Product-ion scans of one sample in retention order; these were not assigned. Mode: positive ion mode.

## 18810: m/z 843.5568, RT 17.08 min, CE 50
400.162|46,425.214|52,552.301|56,767.453|100,779.188|52

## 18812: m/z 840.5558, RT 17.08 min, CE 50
466.277|53,524.246|39,654.358|100,720.379|43,749.449|46,767.449|97,769.423|47,772.432|74,820.475|47,835.158|55

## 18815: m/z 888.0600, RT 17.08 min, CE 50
1081.268|90,4419.917|100

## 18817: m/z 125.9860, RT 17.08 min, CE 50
45.984|47,84.960|57,88.124|49,108.045|100

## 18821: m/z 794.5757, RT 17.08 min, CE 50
489.076|100,517.550|80,536.397|87,637.694|95

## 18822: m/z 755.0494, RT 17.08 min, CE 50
94.889|89,258.961|97,452.694|100,501.418|94

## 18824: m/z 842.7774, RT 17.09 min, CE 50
467.190|53,554.290|55,636.847|46,654.353|100,767.444|75,772.429|68,830.805|46

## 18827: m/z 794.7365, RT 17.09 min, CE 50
459.611|100

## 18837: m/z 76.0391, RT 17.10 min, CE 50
52.340|36,54.181|33,61.670|36,76.040|100

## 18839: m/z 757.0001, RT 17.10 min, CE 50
467.191|45,654.359|100,655.359|47,656.358|45,693.375|35,749.447|55

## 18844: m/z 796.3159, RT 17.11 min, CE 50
474.335|75,654.360|100,692.670|62,767.447|70

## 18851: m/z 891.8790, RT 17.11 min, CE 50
484.285|41,507.763|42,553.308|40,654.357|100,767.442|62,768.445|81,822.437|47,867.501|45

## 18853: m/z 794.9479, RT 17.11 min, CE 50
110.072|100,205.986|57,548.899|57,584.339|67,666.399|53

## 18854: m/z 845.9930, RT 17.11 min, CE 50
464.694|100

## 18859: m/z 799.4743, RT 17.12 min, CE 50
454.334|50,481.430|44,509.231|47,654.362|63,669.320|53,750.425|69,767.440|97,795.057|66,797.022|100

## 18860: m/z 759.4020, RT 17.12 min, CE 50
467.195|93,655.364|100

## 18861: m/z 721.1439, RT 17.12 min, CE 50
414.404|79,472.266|88,719.155|100

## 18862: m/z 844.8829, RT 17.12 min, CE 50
654.362|100,772.423|91

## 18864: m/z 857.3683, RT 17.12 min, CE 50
789.970|91,839.706|100

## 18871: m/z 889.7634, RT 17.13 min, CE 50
621.665|66,654.363|100

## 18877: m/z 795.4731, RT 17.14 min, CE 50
84.081|56,110.071|100,129.102|30,189.187|37,192.899|26

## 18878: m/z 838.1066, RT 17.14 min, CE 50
103.856|28,110.020|38,110.072|100,563.785|34,608.644|35

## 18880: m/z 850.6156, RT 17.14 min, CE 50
654.358|83,767.430|100

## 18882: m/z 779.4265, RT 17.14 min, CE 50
495.501|100

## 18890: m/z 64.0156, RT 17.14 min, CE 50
57.510|100

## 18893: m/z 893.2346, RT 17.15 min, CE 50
567.315|33,637.331|40,654.361|100,724.387|45,767.443|95,777.419|41,820.505|42,879.824|48

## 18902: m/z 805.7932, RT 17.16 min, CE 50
479.055|100

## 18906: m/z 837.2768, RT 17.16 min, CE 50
110.071|100,120.081|25,129.103|23,424.806|20

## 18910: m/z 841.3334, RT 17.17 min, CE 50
467.188|29,538.228|33,553.307|44,637.332|34,654.358|100,655.363|33,749.444|30,767.439|97,768.449|49,772.423|30

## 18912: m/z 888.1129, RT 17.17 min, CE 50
589.072|100,604.581|92

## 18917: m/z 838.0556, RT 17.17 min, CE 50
110.071|100,128.888|26,226.125|27,414.102|28,567.788|29

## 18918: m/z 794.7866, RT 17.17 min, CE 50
93.648|53,94.159|52,99.208|54,105.893|53,110.071|100,143.196|49,154.743|50,292.741|57

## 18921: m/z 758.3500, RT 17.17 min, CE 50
759.306|79,794.900|100,1023.550|67,1548.731|60

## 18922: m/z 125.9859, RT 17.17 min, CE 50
84.959|64,87.204|38,108.045|100

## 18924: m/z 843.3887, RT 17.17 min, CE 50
440.810|35,445.216|35,654.361|100,732.411|41,749.439|37,767.450|82,807.421|40,813.435|54,820.470|49

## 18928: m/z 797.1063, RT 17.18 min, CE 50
467.191|39,538.226|29,553.308|38,554.302|27,654.357|86,655.356|24,749.443|25,767.440|100,768.449|35,782.413|29

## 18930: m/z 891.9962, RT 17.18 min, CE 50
654.358|100,767.449|91,768.472|68,821.489|66

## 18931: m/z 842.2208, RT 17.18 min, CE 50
524.253|26,654.361|100,656.362|30,749.448|43,767.444|62

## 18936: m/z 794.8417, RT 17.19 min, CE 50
84.081|43,103.928|40,110.071|100,300.122|43,425.080|45

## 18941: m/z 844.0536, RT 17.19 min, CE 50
594.321|40,654.358|74,721.114|38,767.447|100,820.475|63,841.903|55

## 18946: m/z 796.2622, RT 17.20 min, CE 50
707.638|53,793.688|100

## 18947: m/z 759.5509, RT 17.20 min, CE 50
434.074|83,448.415|78,693.866|100

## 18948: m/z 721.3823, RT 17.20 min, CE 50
812.932|96,2517.922|100

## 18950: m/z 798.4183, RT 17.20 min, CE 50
451.274|80,654.357|100,794.314|86

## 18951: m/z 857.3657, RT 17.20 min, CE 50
458.653|100,502.122|100

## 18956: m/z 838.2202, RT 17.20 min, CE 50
110.071|100,120.081|51,129.103|61,315.120|31

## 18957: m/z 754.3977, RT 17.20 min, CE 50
83.604|78,141.358|70,161.616|83,228.428|100

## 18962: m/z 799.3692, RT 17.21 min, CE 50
467.183|69,546.254|45,553.309|66,617.076|41,637.301|52,654.364|100,664.355|43,749.438|54,767.446|96,772.428|48

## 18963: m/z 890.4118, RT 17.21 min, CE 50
400.161|29,467.188|36,524.249|34,553.309|63,654.357|88,749.443|47,767.438|100,768.443|49,820.485|31,866.504|39

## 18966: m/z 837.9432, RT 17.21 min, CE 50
110.071|100,129.102|56,206.198|31,413.152|37,452.915|38,453.000|38,588.474|33,593.304|34,697.404|31

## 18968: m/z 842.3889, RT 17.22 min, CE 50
441.193|85,654.361|97,710.716|92,712.397|100,757.408|88

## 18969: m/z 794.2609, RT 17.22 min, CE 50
461.517|100

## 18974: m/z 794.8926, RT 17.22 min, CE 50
110.071|94,120.081|67,123.491|77,170.421|68,185.850|72,202.601|80,228.419|100

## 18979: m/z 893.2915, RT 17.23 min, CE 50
553.306|29,577.654|29,626.819|29,654.360|73,701.823|29,767.447|100,866.497|41

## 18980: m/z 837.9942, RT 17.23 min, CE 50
110.071|100,120.080|44,129.102|48,180.991|30,588.167|32

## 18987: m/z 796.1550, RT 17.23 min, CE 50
671.373|100

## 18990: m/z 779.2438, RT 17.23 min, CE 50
852.396|84,1385.057|94,2254.721|100

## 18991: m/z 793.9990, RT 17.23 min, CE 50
84.081|100,110.072|75,203.903|63,251.714|56,314.368|69,552.758|60

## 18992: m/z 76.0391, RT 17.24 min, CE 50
44.872|46,45.156|41,48.290|50,50.955|43,68.638|48,72.922|50,76.039|100

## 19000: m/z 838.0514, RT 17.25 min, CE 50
110.071|100,120.081|38,167.136|32,280.162|31,390.110|39,563.521|34

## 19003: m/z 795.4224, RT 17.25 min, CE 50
84.081|100,110.071|89,616.600|44,765.641|45

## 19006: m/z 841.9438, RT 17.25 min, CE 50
467.185|34,524.248|42,553.308|54,654.354|100,655.361|42,749.436|36,767.444|83,768.448|46,813.423|30,820.491|42

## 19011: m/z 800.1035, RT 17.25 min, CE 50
800.161|100,905.145|72,1735.662|56

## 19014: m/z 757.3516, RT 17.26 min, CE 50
477.243|46,553.308|54,554.291|46,584.789|46,637.307|66,654.358|100

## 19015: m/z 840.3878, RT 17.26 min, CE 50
654.360|95,719.382|39,767.445|100,820.468|44,835.935|46

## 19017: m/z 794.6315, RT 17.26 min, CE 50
511.445|100

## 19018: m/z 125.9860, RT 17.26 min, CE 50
52.340|67,63.870|66,64.776|75,71.456|60,78.553|68,89.733|66,94.177|65,108.045|100

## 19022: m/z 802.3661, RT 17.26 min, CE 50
685.170|59,796.688|100

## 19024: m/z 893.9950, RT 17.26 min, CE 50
477.247|67,654.357|100,767.451|74

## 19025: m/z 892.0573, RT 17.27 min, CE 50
445.209|56,499.240|52,544.213|48,636.340|54,654.357|100,767.447|53,768.452|59,772.418|76,866.501|54

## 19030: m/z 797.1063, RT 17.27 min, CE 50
467.190|40,524.245|27,553.308|37,637.323|28,654.355|86,655.363|40,749.446|36,767.441|100,768.444|38,772.427|32

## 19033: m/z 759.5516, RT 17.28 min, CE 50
467.190|100,495.606|86

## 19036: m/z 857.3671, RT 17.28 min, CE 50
496.972|93,654.431|95,789.976|100

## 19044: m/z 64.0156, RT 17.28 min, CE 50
54.311|100

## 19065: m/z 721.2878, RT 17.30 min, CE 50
510.711|75,538.222|100,636.340|76

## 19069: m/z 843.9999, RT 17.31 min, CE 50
405.226|44,467.190|62,524.239|53,553.306|48,637.339|67,654.359|100,767.447|99,768.445|59,794.284|67,835.255|59

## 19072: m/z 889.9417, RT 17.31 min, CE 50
467.193|45,500.248|34,535.818|39,553.313|41,554.286|36,589.357|37,654.368|78,749.436|37,767.441|100,866.503|47

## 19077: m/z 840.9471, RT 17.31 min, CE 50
467.191|39,524.246|34,553.309|56,637.331|42,654.358|93,655.365|38,749.441|41,767.437|100,768.447|39,820.483|38

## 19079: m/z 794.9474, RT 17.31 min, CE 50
84.080|57,110.071|100,120.081|57,270.748|50,375.294|65,658.075|53

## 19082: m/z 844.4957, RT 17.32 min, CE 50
426.319|71,627.320|74,637.334|83,654.367|100,655.363|66,748.925|59,772.049|67,842.439|98

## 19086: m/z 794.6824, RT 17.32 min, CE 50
84.081|58,86.096|51,110.071|100,120.081|51,592.972|45,597.315|53,606.272|45

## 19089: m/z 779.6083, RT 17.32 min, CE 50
625.299|96,725.946|100

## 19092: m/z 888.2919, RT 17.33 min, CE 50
558.185|95,629.741|100

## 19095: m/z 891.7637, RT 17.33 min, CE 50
654.360|85,655.366|54,767.450|100

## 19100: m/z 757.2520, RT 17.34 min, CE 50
467.185|35,497.218|42,553.309|78,613.356|42,636.848|53,654.358|100,749.441|41

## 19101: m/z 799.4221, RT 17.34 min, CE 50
553.303|100,797.220|92

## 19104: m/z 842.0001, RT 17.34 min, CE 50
553.308|69,637.332|44,654.358|92,655.363|60,749.440|44,767.447|100,768.436|47,772.414|47,772.924|37,820.481|40

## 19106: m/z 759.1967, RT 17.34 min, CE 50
468.193|78,603.451|100

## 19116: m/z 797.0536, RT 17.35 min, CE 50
467.189|41,553.311|44,621.349|29,654.357|100,655.369|31,656.367|35,749.451|26,767.444|88,768.446|28,772.424|34

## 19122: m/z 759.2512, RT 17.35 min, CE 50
465.527|81,654.363|100

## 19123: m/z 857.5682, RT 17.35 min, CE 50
697.889|98,790.485|100

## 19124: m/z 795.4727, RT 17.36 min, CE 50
84.081|58,86.097|59,110.072|100,120.081|46,279.830|36,337.072|40

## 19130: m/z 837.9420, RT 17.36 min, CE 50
110.072|100,129.103|51,345.227|46,681.672|44,704.394|47

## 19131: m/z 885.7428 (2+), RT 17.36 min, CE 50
156.078|36,166.061|62,199.108|54,213.086|55,226.155|57,237.134|100

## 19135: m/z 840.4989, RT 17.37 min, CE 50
425.679|38,553.311|47,554.290|44,654.359|100,767.436|85,840.503|65

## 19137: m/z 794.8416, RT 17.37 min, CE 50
110.071|100,122.291|53,160.411|45,228.426|75

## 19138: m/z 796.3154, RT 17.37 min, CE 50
433.643|63,573.316|62,654.360|100

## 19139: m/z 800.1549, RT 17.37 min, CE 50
767.439|100

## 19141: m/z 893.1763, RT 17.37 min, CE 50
496.262|44,553.306|34,654.357|100,767.451|60,820.471|48

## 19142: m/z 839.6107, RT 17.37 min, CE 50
110.071|100,120.081|34,129.102|39,210.020|12

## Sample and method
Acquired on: Thermo Orbitrap Exploris 240
Sample: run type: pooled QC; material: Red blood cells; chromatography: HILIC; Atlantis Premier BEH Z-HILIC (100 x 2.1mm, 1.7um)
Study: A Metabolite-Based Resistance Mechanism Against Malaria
